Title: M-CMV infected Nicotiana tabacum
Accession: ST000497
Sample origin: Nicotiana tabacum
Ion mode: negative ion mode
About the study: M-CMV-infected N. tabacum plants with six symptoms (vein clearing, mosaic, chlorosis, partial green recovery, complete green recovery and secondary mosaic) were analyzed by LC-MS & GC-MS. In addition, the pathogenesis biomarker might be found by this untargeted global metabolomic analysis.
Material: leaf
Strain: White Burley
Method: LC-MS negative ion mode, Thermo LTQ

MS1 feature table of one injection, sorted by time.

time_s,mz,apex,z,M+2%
285,588.0,4.2e3,-,-
285,270.3,3.4e3,-,-
285,395.3,2.3e3,-,-
285,504.7,1.1e3,-,-
285,817.8,1.1e3,-,-
285,548.8,1.1e3,-,-
285,356.1,8.7e2,-,-
285,731.4,7.3e2,-,-
285,610.7,6.8e2,-,-
285,631.3,6.7e2,-,-
285,880.5,6.4e2,-,-
285,520.6,6.2e2,-,-
285,473.4,6.0e2,-,-
285,348.2,5.7e2,-,-
285,793.0,5.7e2,1,-
285,733.4,5.6e2,-,-
285,653.2,5.6e2,-,-
285,619.2,5.5e2,-,-
285,398.4,5.5e2,-,-
285,446.2,5.2e2,-,-
285,355.0,5.1e2,-,-
285,795.0,5.0e2,-,-
286,569.1,2.8e3,1,-
286,602.6,1.2e3,-,-
286,479.2,1.0e3,-,-
286,682.6,7.7e2,-,-
286,524.6,7.5e2,-,-
286,391.0,7.3e2,-,-
286,421.3,7.1e2,-,-
286,585.0,6.9e2,-,-
286,743.2,6.2e2,-,-
286,86.2,6.0e2,-,-
286,414.1,5.8e2,-,-
286,653.7,5.4e2,-,-
286,394.2,5.3e2,-,-
286,305.2,4.2e3,1,-
286,343.4,2.3e3,-,-
286,264.6,1.8e3,1,-
286,328.4,1.3e3,-,-
286,609.1,8.0e2,-,-
286,753.2,7.3e2,1,-
286,639.2,7.1e2,-,-
286,421.0,7.0e2,-,-
286,717.2,5.3e2,-,-
287,100.1,1.3e3,-,-
287,679.1,9.1e2,-,-
287,680.1,7.4e2,-,-
287,334.3,6.6e2,-,-
287,728.6,6.0e2,-,-
287,96.2,8.0e2,-,-
287,452.9,6.1e2,-,-
287,316.2,5.2e2,-,-
288,709.4,1.7e3,1,-
288,357.0,1.3e3,-,-
288,632.4,8.1e2,-,-
288,596.5,7.6e2,-,-
288,364.3,7.1e2,-,-
288,349.2,6.5e2,-,-
288,289.1,6.0e2,-,-
288,549.8,5.6e2,-,-
288,633.1,5.5e2,-,-
288,659.3,5.1e2,-,-
288,810.5,5.1e2,-,-
288,423.3,3.9e3,1,-
288,356.7,1.1e3,-,-
288,296.4,8.2e2,-,-
288,606.5,5.3e2,-,-
288,365.1,5.1e2,-,-
288,704.3,5.1e2,-,-
289,264.2,1.2e3,-,-
289,590.6,6.0e2,-,-
289,508.3,4.6e3,1,13
289,229.1,2.2e3,-,-
289,618.4,1.4e3,-,-
289,178.4,1.3e3,-,-
289,523.2,9.4e2,-,-
289,502.4,8.6e2,-,-
289,791.0,8.4e2,-,-
289,567.6,8.3e2,-,-
289,540.4,6.2e2,-,-
289,672.6,5.6e2,-,-
290,575.3,3.5e3,1,14
290,517.2,7.8e2,-,-
290,396.2,7.4e2,-,-
290,304.5,6.4e2,-,-
290,386.6,6.2e2,-,-
290,749.5,5.9e2,-,-
290,565.3,5.5e2,-,-
290,144.2,1.9e3,-,-
290,371.2,1.5e3,-,-
290,493.0,1.1e3,-,-
290,707.1,9.9e2,-,-
290,469.2,9.5e2,-,-
290,230.1,8.8e2,-,-
290,877.1,6.6e2,-,-
290,308.5,6.6e2,-,-
290,687.6,6.3e2,-,-
290,726.9,6.0e2,-,-
290,628.7,5.6e2,-,-
290,739.6,5.5e2,-,-
290,566.5,5.3e2,-,-
290,407.0,5.0e2,-,-
291,383.2,1.6e3,-,-
291,550.5,1.1e3,-,-
291,539.4,8.2e2,-,-
291,384.4,7.7e2,-,-
291,602.1,6.6e2,-,-
291,715.3,6.3e2,-,-
291,552.6,5.6e2,-,-
291,111.2,2.1e3,-,-
291,665.5,1.4e3,-,-
291,409.3,8.4e2,-,-
291,498.8,8.1e2,-,-
291,403.1,7.9e2,-,-
291,432.7,7.8e2,-,-
291,817.0,6.6e2,-,-
291,811.6,5.9e2,-,-
292,499.5,2.2e3,1,-
292,264.9,1.9e3,-,-
292,501.4,1.7e3,-,-
292,645.4,1.6e3,-,-
292,473.1,9.0e2,-,-
292,357.5,8.7e2,-,-
292,680.3,6.9e2,-,-
292,706.6,6.3e2,-,-
292,621.5,6.1e2,-,-
292,636.8,5.9e2,-,-
292,262.3,5.8e2,-,-
292,458.5,5.4e2,-,-
292,355.3,1.3e3,-,-
292,291.2,1.3e3,-,-
292,682.2,1.2e3,1,-
292,142.2,8.0e2,-,-
292,600.6,6.0e2,-,-
292,206.2,5.8e2,-,-
292,598.6,5.4e2,-,-
292,664.7,5.1e2,-,-
293,413.2,2.2e3,1,-
293,619.4,1.9e3,1,-
293,681.1,1.6e3,-,-
293,518.9,1.5e3,-,-
293,362.4,1.0e3,-,-
293,624.6,6.1e2,-,-
293,505.4,2.0e3,-,-
293,484.1,1.9e3,1,-
293,588.7,1.3e3,-,-
293,282.5,1.2e3,-,-
293,272.9,9.4e2,-,-
293,590.1,8.0e2,-,-
293,437.0,6.6e2,-,-
293,651.2,6.0e2,-,-
293,779.0,6.0e2,-,-
293,485.6,5.7e2,-,-
293,374.4,5.6e2,-,-
293,450.3,5.5e2,-,-
294,843.1,2.3e3,-,-
294,335.2,1.8e3,-,-
294,701.5,1.5e3,-,-
294,356.7,1.5e3,-,-
294,231.1,1.4e3,-,-
294,354.3,6.4e2,-,-
294,732.7,6.3e2,-,-
294,831.5,6.3e2,-,-
294,495.1,6.2e2,-,-
294,564.4,6.1e2,-,-
294,610.6,5.5e2,-,-
294,427.2,5.5e2,-,-
294,468.5,5.4e2,-,-
294,720.7,5.2e2,-,-
294,325.3,3.4e3,-,-
294,372.4,8.4e2,-,-
294,441.3,7.9e2,-,-
294,364.4,7.8e2,-,-
294,719.5,6.6e2,-,-
294,608.7,6.2e2,-,-
295,859.6,8.8e2,1,-
295,516.8,8.7e2,-,-
295,698.2,8.0e2,-,-
295,601.3,6.2e2,-,-
295,96.1,5.7e2,-,-
295,670.5,5.2e2,-,-
295,585.6,5.1e2,-,-
295,201.2,2.1e3,1,-
295,703.5,1.4e3,1,-
295,411.3,1.4e3,-,-
295,440.4,1.1e3,-,-
295,453.3,7.1e2,-,-
296,521.3,2.3e3,1,-
296,359.4,1.7e3,-,-
296,856.8,1.6e3,-,-
296,759.3,1.3e3,1,-
296,520.4,8.1e2,-,-
296,434.5,8.1e2,-,-
296,360.5,7.1e2,-,-
296,791.5,6.2e2,-,-
296,525.3,6.1e2,-,-
296,712.4,6.0e2,-,-
296,823.4,5.3e2,-,-
296,363.2,9.4e2,-,-
296,647.4,8.7e2,-,-
296,336.7,8.0e2,-,-
296,429.2,6.1e2,-,-
296,539.2,6.0e2,-,-
296,567.1,5.9e2,-,-
297,503.3,3.3e3,1,-
297,344.5,1.8e3,-,-
297,357.3,1.7e3,-,-
297,840.2,8.6e2,-,-
297,796.7,7.5e2,-,-
297,480.4,7.4e2,-,-
297,340.5,5.7e2,-,-
297,660.6,5.5e2,-,-
297,211.2,2.8e3,-,-
297,263.3,2.0e3,-,-
297,715.2,1.8e3,-,-
297,869.6,1.6e3,-,-
297,775.6,1.2e3,-,-
297,689.4,1.1e3,1,-
297,375.2,7.5e2,-,-
297,623.4,6.9e2,-,-
297,648.6,6.2e2,-,-
297,870.9,6.1e2,-,-
297,737.1,5.9e2,-,-
297,416.7,5.7e2,-,-
297,460.5,5.5e2,-,-
297,909.5,5.5e2,-,-
297,356.4,5.5e2,-,-
297,492.5,5.3e2,-,-
297,705.7,5.2e2,-,-
297,903.1,5.2e2,-,-
297,682.5,5.1e2,-,-
297,481.1,5.1e2,-,-
297,943.5,5.1e2,-,-
298,265.2,2.0e3,-,-
298,387.4,1.1e3,-,-
298,287.0,1.0e3,-,-
298,266.3,7.2e2,-,-
298,386.6,6.6e2,-,-
298,544.5,6.4e2,-,-
298,755.4,5.2e2,-,-
298,548.6,5.1e2,-,-
298,555.4,5.0e2,-,-
298,461.4,1.8e3,-,-
298,591.2,1.4e3,-,-
298,844.3,1.2e3,-,-
298,627.2,9.9e2,1,-
298,608.4,8.2e2,-,-
298,537.5,8.0e2,-,-
298,687.3,6.7e2,-,-
298,229.1,2.4e3,-,-
298,519.3,1.7e3,-,-
298,314.4,1.1e3,-,-
298,587.4,6.8e2,-,-
298,582.4,5.9e2,-,-
298,398.6,5.7e2,-,-
298,646.5,5.6e2,-,-
298,624.5,5.5e2,-,-
298,405.2,5.5e2,-,-
298,855.4,5.4e2,-,-
299,236.1,2.5e3,-,-
299,543.4,9.4e2,-,-
299,358.4,6.9e2,-,-
299,711.0,6.6e2,-,-
299,455.4,6.3e2,-,-
299,643.4,5.8e2,-,-
299,381.2,4.4e3,1,-
299,307.2,2.4e3,-,-
299,595.5,1.7e3,-,-
299,557.3,1.5e3,-,-
299,586.5,1.1e3,-,-
299,371.1,1.1e3,-,-
299,741.5,8.4e2,-,-
299,713.3,7.9e2,-,-
299,680.9,7.8e2,-,-
299,751.4,7.3e2,-,-
299,594.5,6.9e2,-,-
299,302.1,6.9e2,-,-
299,717.4,6.5e2,-,-
299,498.4,6.0e2,-,-
299,497.2,5.7e2,-,-
299,468.4,5.4e2,-,-
299,933.4,5.1e2,-,-
299,785.1,5.0e2,-,-
300,172.4,2.2e3,-,-
300,232.1,1.9e3,-,-
300,699.2,1.7e3,1,-
300,220.3,1.3e3,-,-
300,581.4,1.1e3,-,-
300,372.2,1.2e3,-,-
300,650.5,7.6e2,-,-
300,588.5,7.6e2,-,-
300,538.8,6.4e2,-,-
300,258.3,5.6e2,-,-
300,176.3,5.5e2,-,-
301,169.1,1.3e3,-,-
301,625.5,7.0e2,-,-
301,553.4,6.8e2,-,-
301,465.2,6.7e2,-,-
301,454.6,6.0e2,-,-
301,839.7,5.7e2,-,-
301,693.1,5.4e2,-,-
301,401.2,1.9e3,-,-
301,709.3,8.3e2,-,-
301,847.4,7.6e2,-,-
301,453.4,7.0e2,-,-
301,691.1,7.0e2,-,-
301,829.2,6.8e2,-,-
301,641.2,6.3e2,-,-
301,664.5,6.2e2,-,-
302,250.2,4.3e3,-,-
302,400.9,2.4e3,-,-
302,583.4,1.3e3,-,-
302,584.4,1.1e3,1,-
302,273.1,1.0e3,-,-
302,867.6,6.1e2,-,-
302,384.9,3.2e3,-,-
302,221.2,2.8e3,-,-
302,235.2,2.7e3,1,-
302,380.4,2.7e3,-,-
302,413.2,2.0e3,-,-
302,474.4,1.4e3,-,-
302,363.3,1.3e3,-,-
302,98.2,1.2e3,-,-
302,416.3,1.1e3,-,-
302,457.2,1.1e3,-,-
302,649.5,9.2e2,-,-
302,527.5,8.3e2,-,-
302,462.4,7.0e2,-,-
302,666.2,6.3e2,-,-
302,575.3,5.9e2,-,-
302,490.8,5.8e2,-,-
302,443.3,5.2e2,-,-
302,723.3,5.0e2,-,-
303,451.4,2.4e3,1,-
303,412.8,1.8e3,-,-
303,310.4,1.5e3,-,-
303,427.3,1.3e3,-,-
303,522.3,1.2e3,-,-
303,541.4,1.1e3,-,-
303,593.4,9.7e2,-,-
303,603.5,8.1e2,-,-
303,708.4,7.6e2,-,-
303,653.5,7.6e2,-,-
303,573.3,7.4e2,-,-
303,627.6,7.4e2,-,-
303,402.3,5.6e2,-,-
303,872.3,5.6e2,-,-
303,701.4,5.4e2,-,-
303,626.5,5.4e2,-,-
303,745.4,5.3e2,-,-
303,305.3,4.5e3,1,-
303,223.2,2.6e3,-,-
303,629.5,1.1e3,-,-
303,813.4,8.7e2,-,-
303,665.4,8.6e2,-,-
303,224.3,8.1e2,-,-
303,823.3,7.7e2,-,-
303,902.4,6.3e2,-,-
304,377.3,2.0e3,-,-
304,651.5,1.5e3,1,-
304,287.3,1.5e3,-,-
304,843.5,1.3e3,-,-
304,869.3,1.1e3,-,-
304,599.4,7.5e2,-,-
304,589.3,7.3e2,-,-
304,455.0,6.6e2,-,-
304,855.6,6.4e2,-,-
304,518.8,5.6e2,-,-
304,797.6,5.5e2,-,-
304,424.5,3.6e3,1,-
304,243.3,3.0e3,-,-
304,280.3,2.6e3,-,-
304,111.2,1.7e3,-,-
304,499.2,1.4e3,-,-
304,247.2,1.1e3,-,-
304,419.3,8.3e2,-,-
304,412.4,7.1e2,-,-
304,877.7,6.0e2,-,-
305,144.2,2.4e3,-,-
305,181.1,1.5e3,-,-
305,791.2,1.2e3,-,-
305,482.4,1.1e3,-,-
305,259.3,8.8e2,-,-
305,695.2,6.7e2,-,-
305,486.5,6.2e2,-,-
305,727.4,5.4e2,-,-
305,761.3,5.2e2,-,-
305,697.1,3.7e3,-,-
305,267.3,3.5e3,1,-
305,396.1,2.7e3,-,-
305,593.0,2.4e3,-,-
305,469.4,9.6e2,-,-
305,825.5,9.4e2,-,-
305,604.3,7.3e2,-,-
305,471.3,6.0e2,-,-
305,529.4,5.6e2,-,-
305,716.4,5.2e2,-,-
306,433.4,2.4e3,1,-
306,327.4,2.0e3,-,-
306,514.4,1.8e3,1,-
